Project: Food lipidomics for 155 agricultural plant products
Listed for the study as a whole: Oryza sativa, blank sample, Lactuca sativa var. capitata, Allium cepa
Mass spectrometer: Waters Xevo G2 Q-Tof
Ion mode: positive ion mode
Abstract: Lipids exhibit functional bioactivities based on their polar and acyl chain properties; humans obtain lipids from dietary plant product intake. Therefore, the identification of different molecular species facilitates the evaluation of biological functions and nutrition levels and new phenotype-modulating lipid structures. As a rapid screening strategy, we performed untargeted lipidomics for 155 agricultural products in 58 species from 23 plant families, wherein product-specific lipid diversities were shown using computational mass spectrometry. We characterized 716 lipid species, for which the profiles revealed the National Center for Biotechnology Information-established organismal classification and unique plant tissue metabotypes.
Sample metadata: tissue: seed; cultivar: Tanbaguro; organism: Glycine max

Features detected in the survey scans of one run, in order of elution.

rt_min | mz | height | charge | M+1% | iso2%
14.07 | 245.1341 | 7.1e2 | - | - | -
14.07 | 115.0770 | 6.5e2 | - | - | -
14.07 | 125.0602 | 5.9e2 | - | - | -
14.07 | 271.1508 | 6.8e2 | - | - | -
14.07 | 279.1595 | 6.4e2 | - | - | -
14.08 | 229.1822 | 6.5e2 | - | - | -
14.08 | 151.1004 | 6.3e2 | - | - | -
14.08 | 276.1440 | 5.9e2 | - | - | -
14.08 | 201.1075 | 5.9e2 | - | - | -
14.08 | 239.1565 | 5.9e2 | - | - | -
14.08 | 269.1395 | 6.7e2 | - | - | -
14.09 | 195.1341 | 6.8e2 | - | - | -
14.09 | 251.1851 | 1.1e3 | - | - | -
14.09 | 241.1061 | 7.1e2 | - | - | -
14.10 | 181.1242 | 7.4e2 | - | - | -
14.10 | 246.1715 | 7.2e2 | - | - | -
14.10 | 251.1264 | 6.0e2 | - | - | -
14.10 | 241.1515 | 5.6e2 | - | - | -
14.10 | 139.0497 | 1.0e3 | - | - | -
14.10 | 271.1555 | 8.0e2 | - | - | -
14.10 | 225.1460 | 7.1e2 | - | - | -
14.11 | 167.1049 | 8.5e2 | - | - | -
14.11 | 195.1032 | 6.6e2 | - | - | -
14.11 | 217.1051 | 8.4e2 | - | - | -
14.11 | 171.1445 | 6.8e2 | - | - | -
14.12 | 262.1689 | 7.3e2 | - | - | -
14.12 | 243.1228 | 7.1e2 | - | - | -
14.12 | 187.0981 | 6.9e2 | - | - | -
14.12 | 274.1632 | 1.2e3 | - | - | -
14.12 | 246.1682 | 7.7e2 | - | - | -
14.12 | 153.0910 | 6.6e2 | - | - | -
14.12 | 193.1463 | 6.4e2 | - | - | -
14.12 | 269.1719 | 6.1e2 | - | - | -
14.13 | 129.1036 | 8.9e2 | - | - | -
14.13 | 197.1536 | 5.8e2 | - | - | -
14.13 | 269.1347 | 1.2e3 | - | - | -
14.13 | 239.1276 | 8.5e2 | - | - | -
14.13 | 151.0967 | 7.8e2 | - | - | -
14.13 | 181.1219 | 7.5e2 | - | - | -
14.13 | 325.1733 | 6.6e2 | - | - | -
14.13 | 183.1409 | 6.2e2 | - | - | -
14.13 | 167.1129 | 5.6e2 | - | - | -
14.14 | 170.1300 | 1.4e3 | - | - | -
14.14 | 157.0842 | 9.9e2 | - | - | -
14.14 | 253.1450 | 9.9e2 | - | - | -
14.14 | 169.1251 | 9.0e2 | - | - | -
14.14 | 262.1643 | 7.4e2 | - | - | -
14.14 | 195.1419 | 5.7e2 | - | - | -
14.15 | 288.1765 | 7.9e2 | - | - | -
14.15 | 165.1220 | 5.5e2 | - | - | -
14.15 | 127.0768 | 7.9e2 | - | - | -
14.16 | 197.1186 | 1.2e3 | - | - | -
14.16 | 255.1196 | 7.8e2 | - | - | -
14.16 | 274.1680 | 7.5e2 | - | - | -
14.16 | 285.1731 | 6.8e2 | - | - | -
14.16 | 269.1766 | 5.5e2 | - | - | -
14.17 | 181.1242 | 1.1e3 | - | - | -
14.17 | 251.1308 | 7.3e2 | - | - | -
14.17 | 229.1059 | 5.8e2 | - | - | -
14.17 | 139.0789 | 8.8e2 | - | - | -
14.17 | 215.1292 | 5.5e2 | - | - | -
14.17 | 229.1439 | 1.2e3 | - | - | -
14.17 | 217.1064 | 7.8e2 | - | - | -
14.17 | 211.0921 | 7.5e2 | - | - | -
14.17 | 155.0709 | 5.5e2 | - | - | -
14.18 | 188.9588 | 1.4e3 | - | - | -
14.18 | 157.0865 | 1.0e3 | - | - | -
14.18 | 267.1576 | 1.0e3 | - | - | -
14.18 | 279.1603 | 9.1e2 | - | - | -
14.18 | 243.1269 | 6.1e2 | - | - | -
14.18 | 129.1038 | 8.6e2 | - | - | -
14.18 | 225.1466 | 6.5e2 | - | - | -
14.18 | 203.0908 | 5.8e2 | - | - | -
14.19 | 260.1503 | 1.2e3 | - | - | -
14.19 | 195.1379 | 7.4e2 | - | - | -
14.19 | 139.0745 | 7.1e2 | - | - | -
14.19 | 391.2814 | 7.1e2 | - | - | -
14.19 | 195.1198 | 5.9e2 | - | - | -
14.19 | 234.1290 | 5.9e2 | - | - | -
14.19 | 213.1485 | 1.1e3 | - | - | -
14.19 | 253.1814 | 8.1e2 | - | - | -
14.19 | 153.0895 | 5.7e2 | - | - | -
14.20 | 213.1064 | 8.6e2 | - | - | -
14.20 | 127.0761 | 7.6e2 | - | - | -
14.20 | 138.0926 | 6.9e2 | - | - | -
14.20 | 101.0599 | 6.4e2 | - | - | -
14.20 | 119.0880 | 6.1e2 | - | - | -
14.20 | 279.1939 | 5.6e2 | - | - | -
14.20 | 139.0463 | 1.1e3 | - | - | -
14.20 | 225.1128 | 9.3e2 | - | - | -
14.20 | 171.1050 | 8.4e2 | - | - | -
14.20 | 179.1078 | 8.1e2 | - | - | -
14.20 | 245.1358 | 7.7e2 | - | - | -
14.20 | 237.1502 | 1.0e3 | - | - | -
14.20 | 251.1853 | 9.3e2 | - | - | -
14.20 | 213.1155 | 8.9e2 | - | - | -
14.20 | 195.0986 | 6.9e2 | - | - | -
14.20 | 255.1235 | 6.4e2 | - | - | -
14.20 | 274.1628 | 6.0e2 | - | - | -
14.20 | 283.1511 | 5.8e2 | - | - | -
14.20 | 262.1683 | 5.8e2 | - | - | -
14.21 | 185.1212 | 1.0e3 | - | - | -
14.21 | 211.0975 | 6.9e2 | - | - | -
14.21 | 253.1425 | 6.2e2 | - | - | -
14.21 | 257.1307 | 6.2e2 | - | - | -
14.21 | 225.1508 | 6.0e2 | - | - | -
14.21 | 260.1483 | 1.4e3 | - | - | -
14.21 | 271.1891 | 7.2e2 | - | - | -
14.21 | 269.1741 | 7.1e2 | - | - | -
14.22 | 223.1334 | 7.8e2 | - | - | -
14.22 | 304.1713 | 7.2e2 | - | - | -
14.22 | 241.1478 | 6.7e2 | - | - | -
14.22 | 134.1197 | 6.0e2 | - | - | -
14.22 | 114.0945 | 5.6e2 | - | - | -
14.22 | 157.0831 | 1.2e3 | - | - | -
14.22 | 201.1140 | 1.0e3 | - | - | -
14.22 | 288.1812 | 8.7e2 | - | - | -
14.22 | 246.1748 | 8.6e2 | - | - | -
14.22 | 233.1580 | 5.9e2 | - | - | -
14.23 | 241.1400 | 6.5e2 | - | - | -
14.23 | 243.1211 | 8.0e2 | - | - | -
14.23 | 111.0807 | 7.6e2 | - | - | -
14.23 | 237.1759 | 7.7e2 | - | - | -
14.23 | 141.0883 | 7.1e2 | - | - | -
14.23 | 318.1872 | 6.1e2 | - | - | -
14.24 | 246.1691 | 8.9e2 | - | - | -
14.24 | 115.0741 | 7.9e2 | - | - | -
14.24 | 193.1254 | 7.2e2 | - | - | -
14.24 | 181.0874 | 6.7e2 | - | - | -
14.24 | 274.1683 | 6.6e2 | - | - | -
14.25 | 279.1550 | 6.4e2 | - | - | -
14.25 | 228.1974 | 1.4e3 | - | - | -
14.25 | 260.1523 | 1.1e3 | - | - | -
14.25 | 253.1465 | 8.2e2 | - | - | -
14.25 | 167.0713 | 8.1e2 | - | - | -
14.25 | 251.1196 | 8.0e2 | - | - | -
14.26 | 227.1999 | 9.2e2 | - | - | -
14.26 | 269.1378 | 6.9e2 | - | - | -
14.26 | 327.1823 | 6.5e2 | - | - | -
14.26 | 256.1634 | 9.1e2 | - | - | -
14.26 | 255.1210 | 8.2e2 | - | - | -
14.26 | 239.1295 | 7.8e2 | - | - | -
14.26 | 391.2834 | 7.0e2 | - | - | -
14.26 | 239.1637 | 6.3e2 | - | - | -
14.26 | 205.0905 | 6.0e2 | - | - | -
14.26 | 231.1557 | 5.7e2 | - | - | -
14.27 | 209.1184 | 1.3e3 | - | - | -
14.27 | 185.1155 | 8.1e2 | - | - | -
14.27 | 251.1822 | 8.1e2 | - | - | -
14.27 | 213.1493 | 7.2e2 | - | - | -
14.27 | 185.0775 | 5.7e2 | - | - | -
14.27 | 244.1547 | 8.4e2 | - | - | -
14.27 | 153.0912 | 7.4e2 | - | - | -
14.27 | 318.1938 | 5.9e2 | - | - | -
14.28 | 190.9579 | 1.4e3 | - | - | -
14.28 | 201.1140 | 1.0e3 | - | - | -
14.28 | 171.1024 | 8.7e2 | - | - | -
14.28 | 141.0914 | 8.5e2 | - | - | -
14.28 | 239.1223 | 8.4e2 | - | - | -
14.28 | 193.1295 | 7.3e2 | - | - | -
14.28 | 129.1036 | 6.2e2 | - | - | -
14.29 | 225.1153 | 9.9e2 | - | - | -
14.29 | 151.0991 | 6.8e2 | - | - | -
14.29 | 195.1270 | 6.1e2 | - | - | -
14.29 | 229.1427 | 1.2e3 | - | - | -
14.29 | 197.1551 | 1.2e3 | - | - | -
14.30 | 195.1325 | 9.5e2 | - | - | -
14.30 | 288.1815 | 7.1e2 | - | - | -
14.30 | 199.1327 | 6.2e2 | - | - | -
14.30 | 185.0852 | 8.6e2 | - | - | -
14.30 | 169.1236 | 5.7e2 | - | - | -
14.31 | 255.1597 | 1.1e3 | - | - | -
14.31 | 149.0236 | 7.2e2 | - | - | -
14.31 | 197.1173 | 1.0e3 | - | - | -
14.31 | 139.0753 | 9.8e2 | - | - | -
14.31 | 251.1876 | 6.2e2 | - | - | -
14.31 | 165.0889 | 5.9e2 | - | - | -
14.31 | 229.1053 | 5.6e2 | - | - | -
14.32 | 211.0947 | 7.9e2 | - | - | -
14.32 | 253.1426 | 7.7e2 | - | - | -
14.32 | 187.0963 | 6.5e2 | - | - | -
14.32 | 225.1106 | 1.1e3 | - | - | -
14.32 | 181.1201 | 5.7e2 | - | - | -
14.33 | 171.1482 | 1.1e3 | - | - | -
14.33 | 241.1440 | 1.1e3 | - | - | -
14.33 | 211.0975 | 7.4e2 | - | - | -
14.33 | 129.1009 | 6.5e2 | - | - | -
14.33 | 269.1679 | 6.4e2 | - | - | -
14.33 | 274.1632 | 5.8e2 | - | - | -
14.33 | 213.1126 | 1.3e3 | - | - | -
14.33 | 255.1258 | 9.0e2 | - | - | -
14.33 | 139.0540 | 8.5e2 | - | - | -
14.33 | 269.1359 | 7.8e2 | - | - | -
14.33 | 195.0949 | 6.0e2 | - | - | -
14.33 | 255.1958 | 5.9e2 | - | - | -
14.34 | 302.2059 | 5.8e2 | - | - | -
14.34 | 101.0617 | 5.7e2 | - | - | -
14.34 | 279.1593 | 1.0e3 | - | - | -
14.34 | 288.1767 | 9.9e2 | - | - | -
14.34 | 193.1208 | 6.0e2 | - | - | -
